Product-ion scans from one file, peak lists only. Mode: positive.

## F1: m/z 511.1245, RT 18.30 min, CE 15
112.0758|3
134.8233|3
135.9961|3
171.0022|3
275.0592|7
317.0703|45
318.3782|3
319.6978|2
334.2051|3
335.0804|7
336.0409|19
354.0513|5
360.0422|5
391.0404|4
391.0706|100
397.9982|3
410.0424|5
433.0822|22
437.0199|3
451.0122|3
451.0925|38
452.0514|7
460.9940|3
469.0644|6
470.0641|94

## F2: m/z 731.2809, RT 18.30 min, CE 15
107.8876|4
117.8691|5
128.9303|4
170.9902|4
178.2265|7
236.2534|4
239.9426|4
253.8416|4
256.1746|4
282.0480|4
292.9788|4
321.1382|4
385.1171|20
403.0917|5
403.1279|40
445.1391|9
471.1168|18
474.0985|4
480.9595|4
497.5597|4
501.1297|8
543.1399|11
555.2482|100
561.1494|31
576.0540|4
596.1669|4
626.4746|4
731.2800|50

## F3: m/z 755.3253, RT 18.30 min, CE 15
67.0075|3
70.1040|5
234.2200|5
376.9078|5
388.0971|5
466.2333|24
642.2665|100

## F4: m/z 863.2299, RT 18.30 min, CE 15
70.0579|5
83.0456|5
85.9539|4
110.9598|5
178.2242|17
184.0224|4
184.8863|5
203.1152|5
204.8879|5
226.1008|5
293.0693|6
317.0690|30
317.8048|4
331.2094|5
331.9140|5
341.8571|5
391.0700|95
400.1469|5
432.3137|3
433.0813|27
451.0564|7
451.0914|100
469.0650|4
508.2561|5
575.1685|5
735.9697|5
742.0267|4
815.9260|5

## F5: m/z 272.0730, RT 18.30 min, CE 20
62.0602|21
84.9598|13
85.9783|2
156.8092|3
174.1283|4
174.9000|8
192.9110|28
194.0965|5
202.8952|13
210.9212|13
220.9060|51
222.7495|4
226.1806|5
228.0554|4
230.8903|19
236.8855|4
238.9165|16
248.8827|14
248.9007|100
249.0802|9
251.0794|4
255.2323|7
266.9112|46
267.0905|8

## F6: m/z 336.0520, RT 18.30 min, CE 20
58.8895|2
117.8964|2
148.1084|5
149.0233|5
150.0273|4
158.1776|4
160.0760|13
213.0527|100
220.0296|6
225.1320|3
249.0324|22
278.9613|3
292.6853|4
294.9349|4
295.0277|6
295.1227|6
300.1273|5
308.0464|9
318.1384|4
318.1684|5
330.8299|4

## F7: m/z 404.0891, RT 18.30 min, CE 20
147.1171|6
162.0546|6
176.9693|12
177.9673|80
180.0349|5
189.9673|10
193.1226|28
197.1287|42
208.0607|100
227.9788|8
228.0557|17
232.9285|11
246.0661|8
270.0659|46
274.0603|7
282.0667|38
284.0461|11
284.1287|5
288.0770|37
300.0771|20
316.0719|15
328.0716|13
346.3469|5
358.0822|19
363.0728|15
386.0773|19
386.1956|5
404.0879|15

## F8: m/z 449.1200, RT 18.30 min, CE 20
141.0185|3
213.0548|100
214.0582|2
272.1649|8
273.0439|4
273.0756|4
273.1110|3
273.1693|15
273.1851|3
291.0543|4
330.2894|2
389.0868|12

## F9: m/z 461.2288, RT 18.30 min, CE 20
57.9958|2
59.0067|2
133.0854|4
166.0863|5
167.0896|4
174.9686|3
174.9797|3
178.2273|5
207.0917|100
221.1965|2
227.1391|8
259.7295|3
267.0672|4
285.0751|6
285.1112|4
291.7400|2
373.8117|3
383.0795|3
401.0894|4
420.0837|4
427.3497|2
433.2237|13
461.2294|64

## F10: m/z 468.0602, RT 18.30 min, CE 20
139.0754|20
165.0907|10
186.9913|5
223.2584|5
225.9249|5
239.1635|5
287.0235|5
291.1556|5
292.0280|6
292.1222|11
297.3670|5
305.0336|5
306.0504|6
311.0222|19
323.0224|6
329.0336|23
334.0448|7
339.0175|48
341.0336|8
351.0188|6
357.0279|57
367.0138|26
385.0229|70
403.0334|21
427.0340|19
439.8442|6
445.0443|100
463.0548|53

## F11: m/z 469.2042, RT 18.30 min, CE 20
197.0809|5
293.1371|4
293.1725|100
321.1335|2
367.1069|5
429.0530|2
440.8463|3
447.0632|5
460.1187|2
469.2052|22

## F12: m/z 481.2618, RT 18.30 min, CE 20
53.0472|2
85.0282|2
113.9910|1
136.8786|1
180.1016|3
293.1704|2
305.0998|12
305.1720|4
305.1867|5
306.1340|2
323.0789|1
356.1344|2
373.9238|2
373.9531|2
374.3834|2
452.8198|1
458.1657|1
481.2623|100

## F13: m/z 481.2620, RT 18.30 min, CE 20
102.9890|3
109.9653|3
145.8882|4
174.7891|3
193.7863|3
305.0997|23
308.3678|3
316.3191|3
321.6506|3
364.6759|3
434.8659|4
437.6816|3
440.0291|3
458.0430|3
481.2622|100

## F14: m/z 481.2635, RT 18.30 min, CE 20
178.2298|2
188.1070|2
214.2697|2
263.0601|2
264.7194|2
287.9033|2
305.1005|9
305.1734|3
337.9229|2
341.3437|2
379.1411|5
380.3930|2
393.3956|2
427.5048|2
431.0001|2
431.0344|1
447.2833|3
458.1011|4
459.0988|23
477.1102|6
481.2628|100

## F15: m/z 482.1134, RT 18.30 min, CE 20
51.8941|2
62.9541|3
74.0934|2
79.0146|3
91.0829|2
114.0661|3
114.1435|3
178.2260|6
211.1737|3
281.9011|3
289.3384|3
292.7406|3
335.1246|3
361.1312|6
370.2779|3
379.1410|19
407.4484|3
441.0890|10
441.1256|10
459.0986|100
477.1082|25

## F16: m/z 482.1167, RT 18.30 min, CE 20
59.0252|3
91.9739|3
116.0554|3
120.9205|3
305.1001|4
306.1026|7
306.1347|6
306.1736|3
361.1299|6
379.1417|19
388.4736|3
392.9921|3
415.7512|3
433.9340|3
441.0890|9
441.1254|12
444.6952|3
453.8814|3
459.0984|100
459.1335|6
462.6929|3
477.1100|23
482.1142|4

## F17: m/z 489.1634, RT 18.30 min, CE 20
95.9291|3
112.0250|3
119.8445|5
136.8611|5
138.9192|5
144.9739|5
160.1270|6
188.2208|5
313.1111|8
313.1322|100
324.0776|9
331.1429|87
350.0460|5
367.1063|8
368.0661|18
369.1226|6
391.7902|5
400.9854|5
409.1284|6
418.9975|8
429.0542|7
429.7250|5
432.4939|5
433.8252|5
447.0634|17
489.1647|80

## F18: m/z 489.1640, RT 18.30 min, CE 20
64.9182|2
90.9112|4
102.1048|4
180.8359|5
204.8559|4
313.1061|10
313.1325|45
324.0767|7
331.1431|100
333.1789|5
344.7788|4
349.0970|5
367.1072|10
368.0673|12
369.1235|10
418.9967|4
429.1431|5
447.0634|15
489.1644|56

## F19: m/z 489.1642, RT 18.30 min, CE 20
67.0087|3
162.8769|3
250.0687|5
295.1211|8
313.1321|100
318.1674|6
330.0865|6
331.1430|96
349.0987|5
367.1067|15
368.0683|6
369.1230|11
377.8732|5
409.1271|9
418.1879|5
418.9946|8
426.8258|5
429.0525|7
429.1061|6
447.0631|18
458.8071|5
465.0751|6
489.1643|83

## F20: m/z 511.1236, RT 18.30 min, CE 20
91.0100|5
169.8047|3
218.2619|6
234.7760|5
275.0588|17
293.0695|18
294.0300|10
317.0694|100
317.2007|5
335.0429|6
335.0792|22
335.1467|5
335.1805|5
336.0403|56
354.0511|13
360.0420|5
369.3842|4
391.0695|73
406.4040|5
410.0430|5
422.0160|3
429.9981|5
433.0793|23
451.0061|7
451.0910|15
452.0503|5
469.0593|5
470.0639|35

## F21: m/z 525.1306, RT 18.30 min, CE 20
249.1102|3
349.0957|32
367.1065|100
385.1167|13
390.1236|3
461.0946|11
484.1489|2
525.1277|8

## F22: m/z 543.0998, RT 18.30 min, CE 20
367.0689|100
367.1150|13

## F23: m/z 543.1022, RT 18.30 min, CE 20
247.1969|2
353.3445|2
367.0695|100
367.1126|13
385.0857|2
408.0941|2
484.2285|2

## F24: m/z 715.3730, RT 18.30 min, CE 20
63.9183|2
78.9000|2
89.8626|2
128.1380|2
169.8171|2
182.1744|3
354.9897|3
411.7761|3
469.4591|3
524.7816|3
707.7089|2
715.3727|100

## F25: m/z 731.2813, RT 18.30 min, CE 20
53.8927|3
56.0202|3
70.9422|3
90.0292|3
110.1367|3
288.0759|4
331.9891|4
369.2459|5
385.1175|55
403.0917|6
403.1279|100
445.1390|9
466.3595|5
471.1178|27
512.3201|5
527.6437|5
543.1407|11
555.2483|92
561.1511|17
571.7930|5
731.2819|11

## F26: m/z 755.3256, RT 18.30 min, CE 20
65.9387|3
77.9276|2
108.1188|3
117.8981|3
191.8504|2
196.8537|3
232.8109|3
341.1487|5
447.3315|2
466.2338|100
488.5876|2
500.5743|2
517.1807|6
543.8018|3
551.2036|3
553.0112|3
563.5466|3
642.2661|64
661.9559|2
673.9968|3
685.0650|2

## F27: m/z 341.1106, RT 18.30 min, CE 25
85.0269|6
103.0375|5
121.0997|4
123.1154|6
126.0901|6
141.1261|5
169.1212|3
241.0516|11
243.0895|10
254.0231|3
257.0691|18
261.1004|8
275.0799|9
276.9538|4
277.0376|6
279.1100|38
281.0460|4
283.0624|17
296.0181|5
299.0581|10
300.0643|6
301.0575|8
318.0662|6
319.0670|4
323.1000|100
324.0838|4
324.1035|8
341.1106|36

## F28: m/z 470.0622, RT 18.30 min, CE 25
55.9781|6
68.9577|5
101.9090|6
154.8035|6
185.1282|4
220.0166|6
220.0296|15
249.0320|55
250.0453|6
266.0355|7
268.0521|9
294.0304|25
294.1690|6
308.0460|100
312.0424|8
336.0409|97
354.0510|35
360.0416|12
366.0516|7
377.0660|6
419.3600|6
436.6969|6
447.1354|6
452.0516|10
470.0650|11

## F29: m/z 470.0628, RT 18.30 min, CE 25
82.0622|3
187.1481|3
189.9653|3
199.1481|5
217.1590|3
249.0311|22
250.0446|6
267.0549|2
268.0538|4
273.0751|3
290.0322|2
293.1726|4
294.0081|11
294.0297|10
294.2068|3
301.8960|3
308.0243|4
308.0453|100
312.0401|4
326.0584|3
336.0404|91
349.0721|3
350.3539|3
354.0513|31
360.0403|14
378.0521|7
384.2051|3
404.9010|3

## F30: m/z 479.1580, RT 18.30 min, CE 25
85.0278|2
201.0462|100
202.0494|10
203.0699|2
279.0901|3
303.0856|3

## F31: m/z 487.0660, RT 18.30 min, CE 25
85.0285|27
159.0074|15
187.0026|94
195.0076|11
205.0135|50
214.9977|68
233.0081|100
247.0237|8
275.0181|10
287.0233|8
287.9837|8
305.9936|8
310.2012|16
311.0352|10
311.1387|47
329.9935|43
339.0176|52
341.9947|8
348.0036|12
357.0281|51
357.9889|19
367.0120|19
375.9989|10
385.0230|39
403.0341|9
445.0439|17
446.0063|7
463.0552|9

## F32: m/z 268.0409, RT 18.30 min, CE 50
56.9648|4
81.0337|17
84.9596|3
113.1466|2
116.9661|6
136.0615|3
141.9978|3
158.9882|6
177.9983|2
180.0130|4
188.8962|11
191.9073|2
196.0079|2
198.0241|100
206.9065|5
216.8909|7
223.0195|7
234.9019|3

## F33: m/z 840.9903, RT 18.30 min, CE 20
55.9379|3
57.9726|4
66.9156|5
100.0666|7
142.8904|7
155.1098|8
215.8494|4
482.3125|7
486.4426|6
659.3184|7
762.4980|6
813.7968|7
840.9913|100

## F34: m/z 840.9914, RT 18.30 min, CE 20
50.9858|4
84.0341|5
93.9613|5
304.9228|3
311.0586|4
322.8265|5
346.0008|3
369.8995|4
435.2856|5
462.1749|5
470.0527|5
493.0410|5
563.9554|5
701.6093|5
840.9917|100

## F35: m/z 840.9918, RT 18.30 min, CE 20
107.0893|3
220.2518|7
282.1855|4
290.9910|6
307.6833|6
712.3329|7
840.9911|100

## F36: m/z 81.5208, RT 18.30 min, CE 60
53.0388|3
54.0339|4
56.9650|21
63.9425|100
64.9424|4
67.0419|9

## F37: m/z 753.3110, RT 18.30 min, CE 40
74.0713|6
117.0252|3
134.9124|3
246.9535|3
251.2978|3
259.2863|2
281.7737|3
285.0986|4
287.0052|4
289.1295|4
323.1410|3
335.1394|8
339.1346|5
353.1506|4
378.1458|7
379.1296|100
384.2523|2
392.1725|9
409.1872|16
410.1712|3
425.1096|10
435.1668|7
452.1937|10
483.3063|3
486.8850|2
534.2747|4
577.2768|7

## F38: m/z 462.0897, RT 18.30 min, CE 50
75.0002|4
178.2277|7
180.7779|3
183.0327|9
190.0655|5
201.0447|3
203.0375|14
207.0332|7
217.0532|7
221.0482|42
225.0436|6
233.0483|15
235.0641|12
239.0583|11
246.1857|4
251.0583|9
253.0737|4
309.0794|5
311.0951|41
323.0953|20
327.0898|5
329.1059|30
339.0905|9
341.1056|73
353.2295|5
359.1162|100
366.1161|4
377.1258|5

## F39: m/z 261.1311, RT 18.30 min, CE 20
261.1312|100

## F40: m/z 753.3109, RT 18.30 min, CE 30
60.9414|3
68.0563|6
77.0032|4
176.9485|6
183.0206|4
193.2386|5
240.2966|7
248.8407|4
280.8640|5
296.9695|6
313.2635|5
335.1582|4
379.1286|36
452.1931|20
479.5512|6
570.5364|5
577.2778|100
586.0103|5

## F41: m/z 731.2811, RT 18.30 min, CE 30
93.9120|2
93.9842|2
124.0163|2
178.2242|6
227.0955|3
245.1063|4
269.1063|6
281.1066|5
297.1021|6
299.1170|3
311.2722|3
315.1120|3
325.0966|8
339.1126|5
343.1081|4
349.0951|3
367.1079|5
385.1176|53
393.2259|2
403.1284|100
421.1389|4
426.1450|3
459.1197|3
471.1188|4
555.2487|6
595.5291|2
674.0408|2
682.9467|2

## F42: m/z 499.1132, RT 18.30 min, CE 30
76.0744|4
94.9823|3
107.0089|3
114.0666|4
123.0441|4
130.9516|4
149.0129|3
178.2254|8
246.0927|5
261.0807|8
274.1273|5
279.0905|17
285.0787|9
297.1012|9
323.0579|5
323.0803|100
323.1480|5
323.1835|13
324.9671|5
335.1038|5
341.0674|6
341.0911|89
365.0912|34
383.1041|6
395.3901|5

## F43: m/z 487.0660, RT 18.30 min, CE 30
85.0286|36
144.9807|9
159.0078|8
187.0027|100
195.0078|7
205.0131|50
214.9976|28
233.0081|46
251.1283|5
261.0607|6
265.1342|5
287.0223|9
293.1277|7
305.9933|7
310.2012|30
311.0223|10
311.1170|7
311.1372|31
311.2041|20
329.0329|9
329.9933|23
339.0176|48
348.0034|11
357.0284|38
357.9890|7
367.0128|7
376.0001|8
385.0229|14

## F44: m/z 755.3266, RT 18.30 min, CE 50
55.0542|3
176.0706|2
326.1257|3
341.1496|100

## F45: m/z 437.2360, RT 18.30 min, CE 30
97.9706|5
164.1782|6
177.8337|6
224.9706|3
256.0852|6
287.1275|8
321.0567|10
339.0676|88
340.0703|10
373.9907|6
384.1067|5
437.2360|100

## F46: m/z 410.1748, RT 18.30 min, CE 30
66.0872|2
100.1121|3
120.0807|3
148.0038|3
164.0705|6
178.2261|5
180.0478|37
189.1027|3
191.1063|3
192.1098|3
198.0583|50
210.9719|6
217.0971|3
232.9283|3
233.1153|2
234.1201|8
234.1543|3
245.0915|3
249.0312|3
285.0903|100
294.0748|2
302.0214|42
320.0319|5
322.1520|2
348.0656|3
349.2214|2
377.7297|3
392.1036|2

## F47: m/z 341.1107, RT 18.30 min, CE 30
60.0790|12
69.0683|21
83.0841|12
85.0269|31
95.0841|13
103.0376|13
111.1154|19
121.1000|15
123.1155|13
126.0901|18
139.1105|16
213.0790|13
215.9939|17
231.0896|14
239.0578|13
241.0516|62
243.0895|30
257.0691|35
261.1005|17
275.0797|16
279.1101|47
281.0464|18
283.0624|31
296.0174|22
299.0573|15
301.0580|14
323.1001|100
341.1108|25

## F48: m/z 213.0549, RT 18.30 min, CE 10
185.1037|1
213.0549|100

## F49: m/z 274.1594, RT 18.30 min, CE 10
196.1121|8
214.9175|2
232.9282|4
232.9968|1
233.8886|2
250.9007|3
251.0957|1
251.8987|5
268.9116|1
269.9094|2
274.1590|100

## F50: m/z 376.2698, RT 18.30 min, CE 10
173.0962|1
219.1017|1
376.2697|100

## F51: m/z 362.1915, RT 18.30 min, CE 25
129.0287|1
142.0363|1
159.1169|3
362.1913|100

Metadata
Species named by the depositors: Homo sapiens
Data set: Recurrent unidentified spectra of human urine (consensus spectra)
